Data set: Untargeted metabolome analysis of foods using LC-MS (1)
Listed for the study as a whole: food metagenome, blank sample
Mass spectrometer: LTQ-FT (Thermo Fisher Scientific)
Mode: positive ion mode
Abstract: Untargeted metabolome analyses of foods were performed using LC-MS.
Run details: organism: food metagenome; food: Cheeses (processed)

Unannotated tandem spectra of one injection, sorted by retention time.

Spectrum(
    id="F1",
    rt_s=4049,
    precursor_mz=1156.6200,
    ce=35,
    mass_to_charge=[1111.851,1100.784,1007.481,342.223,743.835,964.521,908.668,807.725],
    i=[100,29,17,12,11,10,8,4]
)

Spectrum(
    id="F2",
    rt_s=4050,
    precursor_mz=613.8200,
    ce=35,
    mass_to_charge=[420.371,313.281,219.106,551.640,473.349,568.668,505.105,365.429,299.019,578.036,360.377,580.581,321.986,502.949,397.264,572.121,228.216,367.312,387.145,326.106,381.246,596.562,335.104,358.277,574.885,515.231,492.437,479.967,428.255,194.999,507.363,595.474,443.274,470.179,599.539,555.391],
    i=[100,95,59,58,51,48,47,42,39,38,34,34,32,29,29,29,26,26,26,26,25,25,19,19,18,18,16,16,14,13,13,13,13,11,11,10]
)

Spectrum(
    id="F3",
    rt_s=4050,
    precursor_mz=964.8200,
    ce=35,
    mass_to_charge=[830.122,633.149,875.497,672.944,526.003,955.957,864.275,685.476,791.645,532.966,751.723,806.335,618.421,856.234,833.160,831.758,935.029,634.325,899.757,809.667,818.550,637.283],
    i=[100,62,61,31,27,26,25,25,23,15,14,11,11,9,9,8,6,6,5,4,4,4]
)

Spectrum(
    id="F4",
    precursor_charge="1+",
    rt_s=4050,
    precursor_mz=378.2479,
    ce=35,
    mass_to_charge=[360.253,361.114,346.851,201.204,370.381,328.961,123.005,327.329,221.971,311.040,161.153,339.345,132.972,257.828,119.042,232.056,158.981,151.086,217.150,293.144,222.973,288.968,177.194,155.193,302.299,207.133,227.030,318.258,354.960,308.252,313.324,246.916,126.897,226.223,320.182,277.100],
    i=[100,75,48,38,38,34,33,27,21,19,18,18,18,17,16,15,15,15,14,14,14,13,13,13,12,12,11,10,10,10,9,9,9,9,8,8]
)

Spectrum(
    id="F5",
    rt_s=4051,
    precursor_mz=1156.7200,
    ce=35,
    mass_to_charge=[1112.602,1007.520,1100.094,913.419,942.298,1139.191,1045.097,475.426,1001.100,682.609,692.367,1058.478,1138.335,725.602,413.329,696.401,962.669],
    i=[100,78,45,45,35,31,25,23,18,18,18,17,17,17,15,9,8]
)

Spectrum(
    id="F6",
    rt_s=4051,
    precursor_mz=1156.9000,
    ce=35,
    mass_to_charge=[1133.435,1007.593,1116.933,1129.415,908.626,1115.541,1039.529,1076.394,829.966,706.997,959.390,1057.586,1034.736,989.104,682.734,583.442,1127.039,1081.093,898.803,699.832,1073.974,714.314,486.539,730.806,923.255,986.467,1107.455],
    i=[100,56,28,27,25,20,19,15,14,11,10,10,9,9,7,6,5,5,5,4,4,4,3,3,3,2,2]
)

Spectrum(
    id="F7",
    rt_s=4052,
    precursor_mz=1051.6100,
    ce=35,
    mass_to_charge=[957.177,619.381,937.843,1033.701,421.178,1034.743,998.004,778.795,915.129,692.520],
    i=[100,60,58,53,18,18,16,15,14,7]
)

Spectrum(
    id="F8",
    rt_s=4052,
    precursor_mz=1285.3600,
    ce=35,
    mass_to_charge=[1260.632,1230.294,1211.289,600.695,1116.867,1123.365,1005.596,1096.793,1036.648,899.022,1153.802,941.621,1152.801,980.892,621.631,1197.889,778.649,1208.054,818.867],
    i=[100,51,36,32,22,22,17,16,13,13,10,10,8,8,8,6,5,3,3]
)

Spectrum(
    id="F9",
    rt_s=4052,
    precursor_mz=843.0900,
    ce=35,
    mass_to_charge=[798.372,824.734,834.253,807.573,811.846,802.376,796.467,532.599,734.398,626.334,608.318,793.907,549.730,712.405,795.567,769.415,644.300,657.495,803.919,723.257,523.297,607.343,757.017],
    i=[100,78,73,60,41,40,35,35,31,31,29,23,22,22,22,20,19,17,14,14,13,10,7]
)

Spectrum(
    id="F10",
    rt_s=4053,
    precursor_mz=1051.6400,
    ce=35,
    mass_to_charge=[1036.111,547.917,1019.996,921.736,961.712,920.505,779.571,862.607,843.345,731.390,459.316,997.614,1033.566,898.430,911.304],
    i=[100,44,41,40,34,30,21,19,17,15,15,12,8,7,7]
)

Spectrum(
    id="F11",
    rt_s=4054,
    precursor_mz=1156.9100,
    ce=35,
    mass_to_charge=[1134.311,1131.426,1085.655,1060.753,1007.795,440.978,566.180,427.735,1119.980,406.992,827.691,583.747,1006.476,776.629,975.745,554.250,878.886,526.662,1094.752],
    i=[100,80,52,50,16,13,12,10,10,9,8,8,6,5,5,4,3,3,3]
)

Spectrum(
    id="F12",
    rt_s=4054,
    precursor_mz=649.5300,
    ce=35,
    mass_to_charge=[637.164,184.123,613.359,471.202,631.501,587.544,551.232,610.242,633.174,597.428,228.160,590.558,381.460,646.789,461.464,508.766,523.503],
    i=[100,92,89,83,80,65,60,33,31,28,18,17,16,15,15,10,8]
)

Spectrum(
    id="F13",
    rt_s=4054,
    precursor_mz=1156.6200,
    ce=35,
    mass_to_charge=[898.901,1058.624,905.835,1138.129,1139.182,841.581,731.527,600.119,912.577,640.574,682.229,427.208,539.223,654.644],
    i=[100,82,78,64,58,54,48,38,29,23,16,13,11,10]
)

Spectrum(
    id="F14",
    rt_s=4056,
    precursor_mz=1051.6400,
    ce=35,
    mass_to_charge=[929.065,855.104,997.558,920.097,885.662,553.194,1022.205,1037.680,816.309,864.404,652.140,635.215,742.509],
    i=[100,66,49,30,26,24,20,19,14,13,12,12,6]
)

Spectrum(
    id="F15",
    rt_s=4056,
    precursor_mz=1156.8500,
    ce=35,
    mass_to_charge=[854.975,1051.289,853.120,1117.312,1007.467,1099.237,1072.569,682.165,869.132,583.476,885.769,1057.980,881.578,1094.161,682.796,1138.408,843.699],
    i=[100,98,73,72,68,35,31,30,28,23,22,21,19,19,17,15,14]
)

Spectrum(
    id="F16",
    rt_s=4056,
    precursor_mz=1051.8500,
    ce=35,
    mass_to_charge=[983.780,1006.926,857.421,807.395,855.038,880.037,861.824,855.889,789.663,1008.552,852.690,579.981,320.301,920.759,832.073,735.393,919.879,1024.463,1034.294,896.655,946.605,436.473,809.540,657.160,634.362,1007.593,963.669],
    i=[100,93,49,46,44,43,42,41,32,32,26,21,20,19,18,17,16,15,15,12,11,11,10,10,9,8,8]
)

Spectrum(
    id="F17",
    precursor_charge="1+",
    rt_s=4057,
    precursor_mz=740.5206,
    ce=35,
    mass_to_charge=[601.597,600.577,724.609,675.569,732.695,599.566,496.251,397.223,468.489,656.037,578.603,612.213,683.664,698.005],
    i=[100,17,10,9,6,5,4,4,3,3,3,2,2,2]
)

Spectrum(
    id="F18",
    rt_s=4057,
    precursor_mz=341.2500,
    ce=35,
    mass_to_charge=[323.370,226.774,333.246,247.171,209.051,156.950,298.757,108.996,120.949,335.396,305.076,199.224,217.071],
    i=[100,6,6,4,3,3,3,3,3,3,2,2,2]
)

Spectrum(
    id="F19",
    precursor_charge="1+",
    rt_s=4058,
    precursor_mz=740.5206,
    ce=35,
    mass_to_charge=[600.606,599.473,723.301],
    i=[100,22,5]
)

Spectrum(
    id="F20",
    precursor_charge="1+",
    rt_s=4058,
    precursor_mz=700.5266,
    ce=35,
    mass_to_charge=[364.378,337.401,682.803,362.289,437.898,569.468,681.994,602.546,554.542,564.397,639.477,356.136,234.886,313.106],
    i=[100,30,15,7,5,5,5,4,4,3,3,3,2,2]
)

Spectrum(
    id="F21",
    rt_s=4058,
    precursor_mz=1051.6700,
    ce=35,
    mass_to_charge=[1036.312,1027.426,928.685,756.683,1028.648,880.269,906.612,1025.598,1014.696,1016.069,922.137,931.541,992.357,980.986,809.487,810.627,791.571,668.871,923.794],
    i=[100,34,33,28,28,20,20,18,17,17,15,14,9,6,6,4,2,2,2]
)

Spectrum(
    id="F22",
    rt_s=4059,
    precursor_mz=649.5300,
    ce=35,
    mass_to_charge=[184.068,631.250,569.491,614.509,265.134,640.530,635.534,603.112,584.887,508.698,523.000,618.498,517.742,578.278,606.398,360.035,517.076,455.431,415.236,311.233,486.784,588.217,562.536,286.698,598.455,211.159],
    i=[100,96,86,64,63,56,51,50,50,44,38,32,31,29,27,21,20,20,19,13,11,10,10,8,7,6]
)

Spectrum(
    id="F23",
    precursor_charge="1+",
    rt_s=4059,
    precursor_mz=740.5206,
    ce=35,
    mass_to_charge=[601.520,600.581,496.539,468.410,596.639,595.265,724.452,583.641,567.278,692.885,703.690,643.322,584.411,577.419,397.407,625.497,627.445,512.589],
    i=[100,13,10,8,7,7,6,5,4,4,3,3,3,3,3,2,2,2]
)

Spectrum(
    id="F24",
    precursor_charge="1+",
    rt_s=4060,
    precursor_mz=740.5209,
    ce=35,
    mass_to_charge=[599.609],
    i=[100]
)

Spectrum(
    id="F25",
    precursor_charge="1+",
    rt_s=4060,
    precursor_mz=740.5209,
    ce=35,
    mass_to_charge=[600.557,599.569],
    i=[100,21]
)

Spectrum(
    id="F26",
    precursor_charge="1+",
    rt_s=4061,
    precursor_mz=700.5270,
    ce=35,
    mass_to_charge=[364.293,337.350,682.526,454.264,486.191],
    i=[100,17,13,2,2]
)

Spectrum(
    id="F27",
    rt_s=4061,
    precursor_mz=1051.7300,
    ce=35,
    mass_to_charge=[887.472,1035.825,1034.279,1015.139,908.006,351.720,718.698,454.196,326.327],
    i=[100,67,28,26,19,19,17,16,14]
)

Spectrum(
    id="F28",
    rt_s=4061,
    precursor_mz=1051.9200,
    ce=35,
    mass_to_charge=[556.548,965.224,937.455,597.694,411.078,881.202,1007.212,806.575],
    i=[100,60,52,41,31,29,19,18]
)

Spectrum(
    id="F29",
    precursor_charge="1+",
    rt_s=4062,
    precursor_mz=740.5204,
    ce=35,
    mass_to_charge=[599.587],
    i=[100]
)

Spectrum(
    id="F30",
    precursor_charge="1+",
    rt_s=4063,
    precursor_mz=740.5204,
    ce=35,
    mass_to_charge=[600.442,599.388,724.178],
    i=[100,22,3]
)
